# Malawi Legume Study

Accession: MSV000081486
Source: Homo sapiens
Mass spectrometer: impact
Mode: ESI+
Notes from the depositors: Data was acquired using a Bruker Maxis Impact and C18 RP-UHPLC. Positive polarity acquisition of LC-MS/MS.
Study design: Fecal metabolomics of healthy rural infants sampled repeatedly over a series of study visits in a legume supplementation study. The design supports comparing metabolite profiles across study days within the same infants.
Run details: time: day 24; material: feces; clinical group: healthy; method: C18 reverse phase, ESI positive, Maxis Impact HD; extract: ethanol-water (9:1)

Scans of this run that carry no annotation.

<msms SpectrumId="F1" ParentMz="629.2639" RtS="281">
<mz>240.0568 345.1116 347.1275 363.1223 365.1389 399.1227 506.1968 508.2150 627.2580 629.2643</mz>
<RelativeIntensity>18 42 49 18 33 16 21 16 31 100</RelativeIntensity>
</msms>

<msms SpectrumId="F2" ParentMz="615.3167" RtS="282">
<mz>202.0849 311.1354 313.1522 323.1377 413.2372 493.1936 511.2039 529.2184 613.2963 615.3228</mz>
<RelativeIntensity>63 28 74 29 39 29 28 21 100 63</RelativeIntensity>
</msms>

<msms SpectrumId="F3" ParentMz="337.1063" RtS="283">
<mz>150.0107 162.1207 180.1065 204.0341 222.0425 241.0607 301.1545 303.1717 315.1477 337.1025</mz>
<RelativeIntensity>13 11 59 14 19 19 16 23 11 100</RelativeIntensity>
</msms>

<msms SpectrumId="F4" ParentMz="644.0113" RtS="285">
<mz>239.0485 346.0732 553.9573 575.2767 602.0245 602.7390 629.3290 641.0009 641.5021 644.0117</mz>
<RelativeIntensity>8 6 6 8 9 6 6 22 12 100</RelativeIntensity>
</msms>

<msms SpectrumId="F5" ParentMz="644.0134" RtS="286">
<mz>250.9196 362.8994 419.0908 477.6745 499.2856 568.4786 602.0093 622.0267 640.9913 644.0094</mz>
<RelativeIntensity>7 7 7 8 8 8 16 9 10 100</RelativeIntensity>
</msms>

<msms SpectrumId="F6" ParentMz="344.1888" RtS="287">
<mz>85.0334 93.0752 122.0346 177.1688 201.1746 240.2338 255.1456 325.2580 342.2606 344.1920</mz>
<RelativeIntensity>17 12 24 25 11 17 12 14 15 100</RelativeIntensity>
</msms>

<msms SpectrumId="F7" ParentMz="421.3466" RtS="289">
<mz>107.0935 109.1074 135.1222 139.1184 145.1055 147.1279 161.1367 199.1501 207.1744 421.3506</mz>
<RelativeIntensity>16 16 19 26 19 17 16 35 16 100</RelativeIntensity>
</msms>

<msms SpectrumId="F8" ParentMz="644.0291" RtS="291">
<mz>124.0893 194.0501 393.9710 472.9979 602.0292 639.6577 640.9485 641.0034 641.5180 642.3964</mz>
<RelativeIntensity>27 21 26 26 29 21 29 100 40 21</RelativeIntensity>
</msms>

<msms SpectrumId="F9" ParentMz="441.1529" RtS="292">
<mz>133.0664 165.0388 191.0183 192.0251 208.0927 209.0938 210.0908 234.0734 235.0789 441.1530</mz>
<RelativeIntensity>3 18 4 4 100 17 6 9 3 3</RelativeIntensity>
</msms>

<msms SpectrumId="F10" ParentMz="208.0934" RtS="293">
<mz>90.0878 93.0639 125.9910 134.0747 143.9989 165.0390 165.1171 183.0865 198.0630 208.0941</mz>
<RelativeIntensity>6 4 15 5 11 33 4 5 5 100</RelativeIntensity>
</msms>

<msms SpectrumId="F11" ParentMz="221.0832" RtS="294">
<mz>132.0611 133.0685 164.0314 165.0391 166.0468 191.0176 192.0284 207.0852 208.0918 221.0820</mz>
<RelativeIntensity>8 18 30 76 13 18 10 43 34 100</RelativeIntensity>
</msms>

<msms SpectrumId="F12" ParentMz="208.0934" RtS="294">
<mz>84.9658 91.9274 133.0666 138.0254 165.0368 166.0485 167.0132 167.0818 184.9740 208.0936</mz>
<RelativeIntensity>10 4 13 3 13 18 3 6 3 100</RelativeIntensity>
</msms>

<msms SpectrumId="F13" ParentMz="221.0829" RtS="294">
<mz>133.0682 159.0449 164.0276 165.0381 166.0369 191.0183 192.0271 207.0851 208.0921 221.0837</mz>
<RelativeIntensity>26 11 21 93 12 28 15 64 38 100</RelativeIntensity>
</msms>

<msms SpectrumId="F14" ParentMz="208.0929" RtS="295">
<mz>84.9633 86.9884 125.9912 133.0675 145.0051 163.1433 165.0397 166.0456 167.0337 208.0911</mz>
<RelativeIntensity>6 6 8 7 7 5 58 18 5 100</RelativeIntensity>
</msms>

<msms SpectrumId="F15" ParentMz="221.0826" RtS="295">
<mz>133.0678 164.0297 165.0403 166.0421 178.0496 191.0162 192.0240 207.0841 208.0900 221.0818</mz>
<RelativeIntensity>39 25 100 17 15 29 14 53 38 92</RelativeIntensity>
</msms>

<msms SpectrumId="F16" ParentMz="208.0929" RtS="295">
<mz>133.0169 135.0146 144.0049 165.0386 166.0477 166.0993 167.0453 180.1100 186.1296 208.0925</mz>
<RelativeIntensity>3 4 7 45 14 3 5 6 4 100</RelativeIntensity>
</msms>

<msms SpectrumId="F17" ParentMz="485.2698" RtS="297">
<mz>162.0912 162.1148 274.9389 336.9823 422.0333 426.1904 427.2007 439.7636 483.2745 485.2716</mz>
<RelativeIntensity>13 100 10 8 9 11 9 9 9 29</RelativeIntensity>
</msms>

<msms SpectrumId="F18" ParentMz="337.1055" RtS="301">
<mz>191.0095 197.1615 274.0282 311.1013 313.1419 315.1060 331.1765 335.2323 335.2980 337.1059</mz>
<RelativeIntensity>10 10 8 10 8 9 9 12 10 100</RelativeIntensity>
</msms>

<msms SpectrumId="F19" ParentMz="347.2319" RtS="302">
<mz>123.0600 146.0643 207.0784 286.2208 302.2124 329.2188 330.2064 331.2122 345.2310 347.2326</mz>
<RelativeIntensity>100 8 5 18 9 8 20 6 5 21</RelativeIntensity>
</msms>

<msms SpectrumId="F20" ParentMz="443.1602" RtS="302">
<mz>133.0671 165.0393 166.0468 191.0193 192.0254 208.0930 209.0956 210.0893 234.0720 441.1513</mz>
<RelativeIntensity>2 10 4 3 2 100 13 7 10 2</RelativeIntensity>
</msms>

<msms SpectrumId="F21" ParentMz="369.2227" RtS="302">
<mz>85.0349 104.0795 246.9253 270.0386 274.9337 297.9955 311.9479 318.1222 348.7246 349.0045</mz>
<RelativeIntensity>100 38 40 35 47 90 34 45 47 61</RelativeIntensity>
</msms>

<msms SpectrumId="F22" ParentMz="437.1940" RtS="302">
<mz>133.0697 165.0392 166.0469 191.0192 192.0257 208.0925 209.0932 234.0710 437.1932</mz>
<RelativeIntensity>3 17 2 4 4 100 2 8 77</RelativeIntensity>
</msms>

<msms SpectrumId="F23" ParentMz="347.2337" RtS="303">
<mz>123.0599 124.0628 146.0642 207.0750 304.2305 329.2205 330.2063 331.2104 345.1967 347.2341</mz>
<RelativeIntensity>100 15 16 7 7 8 37 9 16 24</RelativeIntensity>
</msms>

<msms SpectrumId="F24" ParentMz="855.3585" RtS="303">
<mz>165.0392 208.0931 209.0989 210.0866 234.0689 437.1941 438.1958 441.1539 442.1628 443.1509</mz>
<RelativeIntensity>4 100 12 9 6 59 24 31 11 6</RelativeIntensity>
</msms>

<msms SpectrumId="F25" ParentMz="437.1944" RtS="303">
<mz>133.0673 133.1114 165.0392 166.0475 191.0180 192.0247 208.0928 234.0704 437.1935</mz>
<RelativeIntensity>1 1 16 4 6 2 100 13 96</RelativeIntensity>
</msms>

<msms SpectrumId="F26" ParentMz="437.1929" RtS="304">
<mz>133.0710 159.0435 165.0395 166.0468 191.0212 192.0254 208.0931 234.0719 371.2164 437.1956</mz>
<RelativeIntensity>2 2 18 6 3 1 100 14 1 79</RelativeIntensity>
</msms>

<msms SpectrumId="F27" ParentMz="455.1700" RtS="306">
<mz>133.0677 165.0386 179.0556 205.0352 208.0933 210.0893 222.1082 248.0872 371.2054 455.1671</mz>
<RelativeIntensity>10 15 10 18 100 11 35 27 9 10</RelativeIntensity>
</msms>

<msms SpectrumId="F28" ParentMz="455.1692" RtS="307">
<mz>165.0384 179.0526 205.0381 208.0914 209.0974 210.0900 222.0712 222.1081 223.1102 248.0867</mz>
<RelativeIntensity>5 10 4 100 8 5 6 51 4 13</RelativeIntensity>
</msms>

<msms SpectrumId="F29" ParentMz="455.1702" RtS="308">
<mz>165.0385 179.0550 180.0574 205.0314 208.0925 209.0964 222.1095 223.1139 234.0738 248.0874</mz>
<RelativeIntensity>11 3 4 3 100 11 51 6 5 26</RelativeIntensity>
</msms>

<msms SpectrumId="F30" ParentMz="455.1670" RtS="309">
<mz>133.0670 165.0362 166.0499 179.0516 180.0616 208.0935 209.0953 222.1080 223.1093 248.0869</mz>
<RelativeIntensity>4 8 4 4 5 100 7 43 9 24</RelativeIntensity>
</msms>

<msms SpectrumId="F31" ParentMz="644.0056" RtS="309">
<mz>256.0806 363.0330 464.5375 505.1278 602.0316 617.7949 618.3183 641.0153 641.4938 644.0086</mz>
<RelativeIntensity>11 7 5 5 6 6 5 10 6 100</RelativeIntensity>
</msms>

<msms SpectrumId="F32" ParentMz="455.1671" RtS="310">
<mz>179.0503 205.1639 208.0930 209.0938 219.1799 222.1098 223.1129 248.0853 439.3519 455.1677</mz>
<RelativeIntensity>6 5 100 10 5 29 8 21 6 6</RelativeIntensity>
</msms>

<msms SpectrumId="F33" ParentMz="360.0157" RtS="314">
<mz>85.0322 147.1199 159.0284 175.1517 247.9409 327.1234 348.2206 358.1999 358.2452 358.2873</mz>
<RelativeIntensity>35 12 11 16 11 14 11 15 12 100</RelativeIntensity>
</msms>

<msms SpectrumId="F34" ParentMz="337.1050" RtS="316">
<mz>110.0619 167.0291 187.0916 217.0951 278.2587 318.1864 323.1946 327.1795 335.2174 337.1036</mz>
<RelativeIntensity>8 7 5 7 8 9 7 13 11 100</RelativeIntensity>
</msms>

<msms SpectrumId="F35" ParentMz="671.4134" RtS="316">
<mz>95.0925 159.0927 216.0779 217.0591 361.0325 613.2185 624.0345 645.1302 653.3465 671.4145</mz>
<RelativeIntensity>6 6 5 7 5 7 5 5 6 100</RelativeIntensity>
</msms>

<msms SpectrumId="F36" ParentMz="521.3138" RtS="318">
<mz>435.2910 441.2644 455.2802 457.3011 458.2996 473.2928 475.3093 476.3159 519.3510 521.3212</mz>
<RelativeIntensity>12 14 11 42 13 10 41 23 11 100</RelativeIntensity>
</msms>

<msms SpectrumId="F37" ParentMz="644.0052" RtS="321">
<mz>102.0344 165.0954 277.3236 384.3297 443.3658 508.2141 593.9760 616.9671 641.1401 641.2300</mz>
<RelativeIntensity>71 73 71 69 71 71 100 76 71 69</RelativeIntensity>
</msms>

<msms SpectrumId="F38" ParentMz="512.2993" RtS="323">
<mz>126.0269 142.0305 151.0801 161.0996 374.2366 376.0582 435.2461 439.0374 494.3011 512.3057</mz>
<RelativeIntensity>36 43 100 15 17 16 13 15 24 23</RelativeIntensity>
</msms>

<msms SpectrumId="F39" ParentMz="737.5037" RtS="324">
<mz>117.9994 197.9864 220.0999 291.2234 300.2929 370.1694 429.2870 438.2731 443.2659 737.5085</mz>
<RelativeIntensity>6 6 7 8 9 7 9 6 6 100</RelativeIntensity>
</msms>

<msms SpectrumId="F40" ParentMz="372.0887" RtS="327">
<mz>159.0480 221.9827 222.9866 254.0095 255.0119 264.0286 298.0200 340.0625 355.9601 372.0878</mz>
<RelativeIntensity>11 12 16 9 13 54 10 22 9 100</RelativeIntensity>
</msms>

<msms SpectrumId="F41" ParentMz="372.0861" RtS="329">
<mz>159.0435 222.9875 255.0145 264.0297 285.9823 296.0522 340.0609 348.0098 349.0100 372.0865</mz>
<RelativeIntensity>12 20 33 21 13 22 37 11 24 100</RelativeIntensity>
</msms>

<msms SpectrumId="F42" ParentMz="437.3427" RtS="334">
<mz>116.0785 208.0988 216.0675 242.2062 268.2644 299.2585 300.2649 422.2712 435.1904 437.3452</mz>
<RelativeIntensity>4 7 5 4 8 100 9 15 6 13</RelativeIntensity>
</msms>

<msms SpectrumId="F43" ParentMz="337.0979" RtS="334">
<mz>75.0145 203.1479 245.0138 271.0857 289.1400 290.0521 306.2007 306.6914 329.1683 335.2341</mz>
<RelativeIntensity>76 71 76 67 62 71 67 98 67 100</RelativeIntensity>
</msms>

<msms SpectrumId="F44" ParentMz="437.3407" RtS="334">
<mz>140.0724 159.1285 216.0639 268.2676 299.2169 299.2597 300.2683 379.2250 422.2686 437.3416</mz>
<RelativeIntensity>5 7 7 12 7 100 10 15 16 11</RelativeIntensity>
</msms>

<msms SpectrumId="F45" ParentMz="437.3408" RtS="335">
<mz>105.0793 216.0667 268.2691 299.2591 300.2418 300.2639 363.9669 379.2181 422.2717 435.1665</mz>
<RelativeIntensity>6 7 15 100 5 10 4 5 18 4</RelativeIntensity>
</msms>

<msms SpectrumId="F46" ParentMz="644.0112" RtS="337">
<mz>154.9378 190.9592 213.9714 539.2745 540.2802 557.2864 593.3044 598.3052 616.3300 644.0074</mz>
<RelativeIntensity>14 23 14 25 12 43 12 23 10 100</RelativeIntensity>
</msms>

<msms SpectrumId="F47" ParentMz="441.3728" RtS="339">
<mz>177.1676 201.1677 268.2653 299.2583 300.2667 379.2235 393.3483 422.2781 439.2409 439.2846</mz>
<RelativeIntensity>6 5 27 100 10 7 8 9 8 9</RelativeIntensity>
</msms>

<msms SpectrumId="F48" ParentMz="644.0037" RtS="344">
<mz>213.9667 521.2716 539.2679 540.2599 557.2823 580.2964 598.3130 600.3054 616.3149 644.0098</mz>
<RelativeIntensity>11 10 43 11 41 16 21 10 13 100</RelativeIntensity>
</msms>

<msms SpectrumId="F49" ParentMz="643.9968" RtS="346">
<mz>154.9353 190.9541 213.9698 539.2695 540.2795 557.2837 558.2771 580.3002 598.3187 644.0064</mz>
<RelativeIntensity>18 38 35 76 32 38 27 24 25 100</RelativeIntensity>
</msms>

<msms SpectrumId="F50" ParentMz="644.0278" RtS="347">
<mz>136.9258 154.9396 172.9435 213.9677 539.2731 540.2794 557.2811 558.2806 598.3087 621.3345</mz>
<RelativeIntensity>33 30 24 25 100 31 62 27 27 23</RelativeIntensity>
</msms>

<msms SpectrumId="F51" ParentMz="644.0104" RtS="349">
<mz>136.9258 154.9334 172.9489 177.9565 539.2731 540.2786 557.2833 580.2964 598.3163 644.0105</mz>
<RelativeIntensity>28 31 25 17 83 40 100 31 19 90</RelativeIntensity>
</msms>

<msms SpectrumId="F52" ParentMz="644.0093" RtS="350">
<mz>154.9363 539.2792 540.2756 557.2821 558.2867 575.2944 580.2870 598.3060 599.3109 644.0143</mz>
<RelativeIntensity>21 43 27 77 21 17 14 37 17 100</RelativeIntensity>
</msms>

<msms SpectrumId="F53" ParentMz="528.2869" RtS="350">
<mz>88.0432 142.9420 144.9414 160.9575 341.3036 354.2993 421.2738 462.2618 492.2908 512.9993</mz>
<RelativeIntensity>12 100 21 16 80 11 10 10 9 11</RelativeIntensity>
</msms>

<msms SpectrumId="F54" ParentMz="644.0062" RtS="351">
<mz>136.9254 154.9374 172.9484 213.9735 539.2687 557.2839 580.2914 598.3054 616.3331 644.0126</mz>
<RelativeIntensity>11 20 14 10 36 46 21 30 10 100</RelativeIntensity>
</msms>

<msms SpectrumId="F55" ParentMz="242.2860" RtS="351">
<mz>81.0411 129.0775 139.1122 165.1291 214.0529 215.0512 217.0510 217.2153 236.0484 242.2871</mz>
<RelativeIntensity>7 6 7 7 8 11 7 6 6 100</RelativeIntensity>
</msms>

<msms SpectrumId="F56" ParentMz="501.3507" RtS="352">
<mz>313.2961 327.1936 335.0916 420.8921 436.6918 442.9209 459.0435 498.2632 499.3175 501.3578</mz>
<RelativeIntensity>8 8 7 8 9 12 10 18 9 100</RelativeIntensity>
</msms>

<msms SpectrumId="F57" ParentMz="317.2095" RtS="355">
<mz>91.0612 149.0659 168.9882 178.0116 259.1084 273.1047 278.1701 310.1104 315.3115 317.2082</mz>
<RelativeIntensity>6 16 7 10 8 6 7 7 11 100</RelativeIntensity>
</msms>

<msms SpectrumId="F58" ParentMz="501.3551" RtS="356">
<mz>111.8473 184.0764 266.2861 408.3347 437.2150 438.2061 459.2535 483.3634 498.2635 501.3556</mz>
<RelativeIntensity>5 5 9 6 7 6 5 6 9 100</RelativeIntensity>
</msms>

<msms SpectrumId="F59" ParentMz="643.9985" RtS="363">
<mz>173.0303 207.0070 229.1205 293.2756 295.2473 317.0607 352.2162 369.1164 420.1021 539.2755</mz>
<RelativeIntensity>21 21 22 22 21 100 21 22 22 25</RelativeIntensity>
</msms>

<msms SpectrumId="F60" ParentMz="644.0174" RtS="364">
<mz>109.0304 173.0242 263.2115 281.0481 317.0709 335.0541 440.0753 520.9769 593.1483 644.0118</mz>
<RelativeIntensity>6 7 9 6 26 6 6 7 7 100</RelativeIntensity>
</msms>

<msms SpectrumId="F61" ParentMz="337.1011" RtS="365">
<mz>97.1096 147.1224 189.0386 216.8790 250.1624 285.2782 309.3177 319.3107 320.3356 331.2162</mz>
<RelativeIntensity>56 91 65 86 70 100 63 79 72 53</RelativeIntensity>
</msms>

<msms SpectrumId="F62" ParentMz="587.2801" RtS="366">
<mz>180.1042 299.1414 300.1481 301.1564 302.1564 343.1623 344.1699 464.2108 466.2231 558.0278</mz>
<RelativeIntensity>46 100 22 59 14 15 11 16 12 13</RelativeIntensity>
</msms>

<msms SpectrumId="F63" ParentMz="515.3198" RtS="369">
<mz>104.1109 146.9852 277.1515 296.0663 355.1190 415.0915 459.2450 513.3056 513.8126 515.3187</mz>
<RelativeIntensity>12 8 4 4 5 4 21 9 13 100</RelativeIntensity>
</msms>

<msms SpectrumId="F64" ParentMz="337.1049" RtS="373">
<mz>95.0967 104.1148 135.1250 180.0789 182.9363 183.1428 303.1686 320.3113 328.8435 337.1076</mz>
<RelativeIntensity>10 7 7 8 8 8 7 8 9 100</RelativeIntensity>
</msms>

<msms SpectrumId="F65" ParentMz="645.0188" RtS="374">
<mz>104.1130 253.9782 317.0595 333.8358 479.2734 577.9941 602.0176 641.4272 643.3058 645.0192</mz>
<RelativeIntensity>77 41 100 43 46 62 41 41 55 92</RelativeIntensity>
</msms>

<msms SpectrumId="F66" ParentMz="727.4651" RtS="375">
<mz>200.1026 248.9510 322.1169 333.7904 375.2081 452.2266 549.5294 674.2391 681.9269 727.4656</mz>
<RelativeIntensity>10 9 7 8 17 10 10 8 8 100</RelativeIntensity>
</msms>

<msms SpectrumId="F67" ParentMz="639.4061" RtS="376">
<mz>286.1167 313.2418 336.2131 341.1331 353.2050 436.4595 591.1053 620.0898 637.2646 639.4047</mz>
<RelativeIntensity>6 7 6 6 7 9 7 5 8 100</RelativeIntensity>
</msms>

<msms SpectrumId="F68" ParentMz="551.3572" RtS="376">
<mz>159.1892 161.1059 166.0899 199.0848 253.1395 326.8452 330.9002 369.3355 512.7337 551.3511</mz>
<RelativeIntensity>10 10 9 9 23 10 11 15 11 100</RelativeIntensity>
</msms>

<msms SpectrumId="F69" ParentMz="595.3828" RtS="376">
<mz>132.9914 170.0940 223.0467 243.1271 264.8573 337.2504 435.0962 573.0299 592.4067 595.3828</mz>
<RelativeIntensity>5 4 5 6 6 6 5 5 5 100</RelativeIntensity>
</msms>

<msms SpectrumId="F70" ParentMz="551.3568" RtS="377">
<mz>122.0752 187.1144 204.0925 240.0405 251.1650 297.1357 390.8949 534.3346 549.2887 551.3559</mz>
<RelativeIntensity>6 6 6 6 6 6 6 7 8 100</RelativeIntensity>
</msms>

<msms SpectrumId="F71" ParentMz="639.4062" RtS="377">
<mz>172.9370 247.0544 308.9782 382.9324 405.3322 547.1714 553.3510 562.4681 574.8903 639.4117</mz>
<RelativeIntensity>6 7 7 7 7 6 7 6 6 100</RelativeIntensity>
</msms>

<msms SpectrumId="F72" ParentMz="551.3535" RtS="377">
<mz>293.1906 352.0464 359.0857 465.2475 491.9346 497.5403 502.0312 509.2060 517.3195 551.3557</mz>
<RelativeIntensity>3 3 3 7 3 3 3 3 3 100</RelativeIntensity>
</msms>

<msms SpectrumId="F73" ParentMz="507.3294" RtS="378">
<mz>133.1088 142.0285 149.1255 179.0882 290.9058 337.2810 369.3509 421.2369 439.5016 507.3307</mz>
<RelativeIntensity>11 25 6 6 5 6 6 6 6 100</RelativeIntensity>
</msms>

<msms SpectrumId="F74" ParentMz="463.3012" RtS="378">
<mz>109.1069 151.0847 165.0975 273.0864 292.2987 293.7443 294.3033 387.7361 447.3167 463.3011</mz>
<RelativeIntensity>5 8 12 5 11 5 5 4 4 100</RelativeIntensity>
</msms>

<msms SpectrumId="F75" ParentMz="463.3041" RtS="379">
<mz>165.0996 166.1065 167.0992 292.3030 293.3053 358.2252 401.6854 443.3557 461.1386 463.3058</mz>
<RelativeIntensity>8 4 7 12 4 4 6 6 4 100</RelativeIntensity>
</msms>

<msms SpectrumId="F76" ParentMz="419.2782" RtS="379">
<mz>104.1168 155.0623 169.0025 290.9922 338.0928 339.2184 357.2323 367.1730 375.2361 419.2782</mz>
<RelativeIntensity>5 3 4 4 4 16 10 6 9 100</RelativeIntensity>
</msms>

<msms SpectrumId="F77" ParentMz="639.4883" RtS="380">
<mz>321.2110 322.2155 339.2218 340.2242 341.2155 357.2322 358.2341 375.2421 376.2435 639.4881</mz>
<RelativeIntensity>24 4 100 16 3 81 20 30 9 81</RelativeIntensity>
</msms>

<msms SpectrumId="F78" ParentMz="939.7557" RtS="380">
<mz>321.2123 339.2224 340.2255 345.2388 357.2329 358.2358 375.2435 639.4888 640.4913 641.4941</mz>
<RelativeIntensity>8 36 9 8 44 8 15 100 39 9</RelativeIntensity>
</msms>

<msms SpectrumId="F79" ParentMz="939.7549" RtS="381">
<mz>321.2132 339.2213 340.2260 345.2415 357.2324 358.2356 375.2431 639.4871 640.4915 641.4974</mz>
<RelativeIntensity>8 41 6 5 41 8 18 100 38 9</RelativeIntensity>
</msms>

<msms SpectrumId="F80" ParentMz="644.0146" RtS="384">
<mz>81.0745 223.0336 359.2426 518.2382 582.3629 602.0137 636.8529 640.3990 641.0021 644.0100</mz>
<RelativeIntensity>9 10 10 8 9 10 8 10 13 100</RelativeIntensity>
</msms>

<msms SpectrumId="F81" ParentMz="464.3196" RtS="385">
<mz>119.0873 136.0191 155.0118 163.0329 292.3039 293.3007 310.3273 357.2323 427.3645 464.3137</mz>
<RelativeIntensity>12 10 15 8 21 10 11 8 8 100</RelativeIntensity>
</msms>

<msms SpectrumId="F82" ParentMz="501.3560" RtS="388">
<mz>238.0398 387.2010 413.2031 420.0706 480.3281 487.3624 487.7523 498.8831 499.2778 501.3546</mz>
<RelativeIntensity>8 7 7 8 11 22 7 10 9 100</RelativeIntensity>
</msms>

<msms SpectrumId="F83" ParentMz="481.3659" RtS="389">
<mz>161.1357 165.0940 177.1694 201.1698 203.1826 215.1815 423.3615 441.3740 442.3766 481.3629</mz>
<RelativeIntensity>11 10 15 15 18 11 47 100 16 43</RelativeIntensity>
</msms>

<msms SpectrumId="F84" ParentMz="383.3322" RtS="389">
<mz>107.0923 149.1345 161.1361 163.1525 175.1526 215.1808 217.1962 233.1886 365.3182 383.3347</mz>
<RelativeIntensity>16 20 33 60 41 22 19 20 29 100</RelativeIntensity>
</msms>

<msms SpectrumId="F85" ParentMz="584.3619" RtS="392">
<mz>299.1408 343.1684 558.0172 559.0154 561.3448 562.3490 563.3477 579.3563 580.3620 584.3605</mz>
<RelativeIntensity>9 8 9 9 100 28 18 47 13 8</RelativeIntensity>
</msms>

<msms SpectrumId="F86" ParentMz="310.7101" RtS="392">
<mz>97.9965 240.1643 241.1738 249.1677 287.6972 290.1973 296.6994 299.2048 299.7071 308.2057</mz>
<RelativeIntensity>27 100 17 77 27 15 33 64 50 35</RelativeIntensity>
</msms>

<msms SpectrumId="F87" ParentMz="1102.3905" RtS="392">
<mz>140.0741 378.9455 481.3630 482.3681 550.7269 592.5050 644.0096 645.0177 646.0189 968.1857</mz>
<RelativeIntensity>4 4 18 12 4 4 100 12 5 4</RelativeIntensity>
</msms>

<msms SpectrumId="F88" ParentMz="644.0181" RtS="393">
<mz>96.9330 192.0500 246.9226 368.3391 561.3392 602.0587 603.3004 614.4183 640.8225 644.0126</mz>
<RelativeIntensity>13 11 12 10 12 13 11 11 10 100</RelativeIntensity>
</msms>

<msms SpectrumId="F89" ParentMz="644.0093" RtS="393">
<mz>104.1116 193.9650 268.9799 321.1820 429.9622 455.1902 508.0763 509.2602 537.3123 622.9164</mz>
<RelativeIntensity>88 69 48 56 62 52 50 100 54 73</RelativeIntensity>
</msms>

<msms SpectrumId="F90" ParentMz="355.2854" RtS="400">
<mz>109.1066 151.1501 175.1533 245.2290 246.2323 263.2404 264.2395 337.2740 338.2790 355.2808</mz>
<RelativeIntensity>12 8 10 55 13 100 17 54 17 55</RelativeIntensity>
</msms>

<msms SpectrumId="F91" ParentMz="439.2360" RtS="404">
<mz>82.9523 151.1162 161.1368 319.1931 337.2088 379.2275 393.2349 421.3513 437.3164 439.2381</mz>
<RelativeIntensity>8 7 7 18 100 9 35 8 7 8</RelativeIntensity>
</msms>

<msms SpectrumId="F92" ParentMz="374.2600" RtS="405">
<mz>81.0767 109.1087 131.0057 149.0152 243.1422 263.2394 319.1973 337.2076 338.2060 374.2606</mz>
<RelativeIntensity>9 8 7 26 5 5 8 26 9 100</RelativeIntensity>
</msms>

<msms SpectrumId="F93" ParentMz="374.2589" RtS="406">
<mz>131.0078 206.1249 263.2449 288.9248 318.3685 337.2092 337.2758 338.2131 359.3463 374.2607</mz>
<RelativeIntensity>67 26 30 26 28 84 28 26 29 100</RelativeIntensity>
</msms>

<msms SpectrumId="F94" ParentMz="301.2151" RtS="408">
<mz>81.0752 95.0940 99.1254 139.1128 180.1050 201.9452 208.0914 245.2281 278.1761 301.2131</mz>
<RelativeIntensity>9 7 9 6 6 7 6 9 12 100</RelativeIntensity>
</msms>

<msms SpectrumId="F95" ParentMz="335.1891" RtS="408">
<mz>116.9914 152.9663 189.0101 225.0419 230.9287 248.8935 279.1004 284.1299 333.0620 333.1534</mz>
<RelativeIntensity>19 20 22 34 22 27 27 20 24 100</RelativeIntensity>
</msms>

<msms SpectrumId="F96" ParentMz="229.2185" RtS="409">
<mz>75.0521 83.0935 85.1073 89.0647 97.0684 103.0747 109.1075 117.0946 159.2004 229.2196</mz>
<RelativeIntensity>11 22 18 41 12 23 15 23 10 100</RelativeIntensity>
</msms>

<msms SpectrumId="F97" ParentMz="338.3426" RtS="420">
<mz>76.0463 227.2660 229.1166 235.2161 251.1136 289.8144 311.1872 321.3215 336.2698 338.3470</mz>
<RelativeIntensity>12 11 15 14 13 16 15 12 13 100</RelativeIntensity>
</msms>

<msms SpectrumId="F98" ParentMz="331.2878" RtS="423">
<mz>83.0917 85.1062 93.0752 95.0932 99.1225 109.1067 123.1233 239.2372 240.2390 313.2752</mz>
<RelativeIntensity>16 39 22 15 14 21 19 51 18 100</RelativeIntensity>
</msms>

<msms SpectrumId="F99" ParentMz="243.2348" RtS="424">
<mz>81.0740 85.1061 97.0714 101.0651 136.1255 157.0213 173.1567 205.1898 241.2144 243.2357</mz>
<RelativeIntensity>10 27 12 14 8 8 10 10 14 100</RelativeIntensity>
</msms>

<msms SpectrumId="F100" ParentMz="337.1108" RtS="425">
<mz>81.0803 97.1057 133.1061 151.1508 172.9551 187.1538 223.0278 245.0656 267.1339 337.1065</mz>
<RelativeIntensity>6 5 5 5 6 6 6 6 7 100</RelativeIntensity>
</msms>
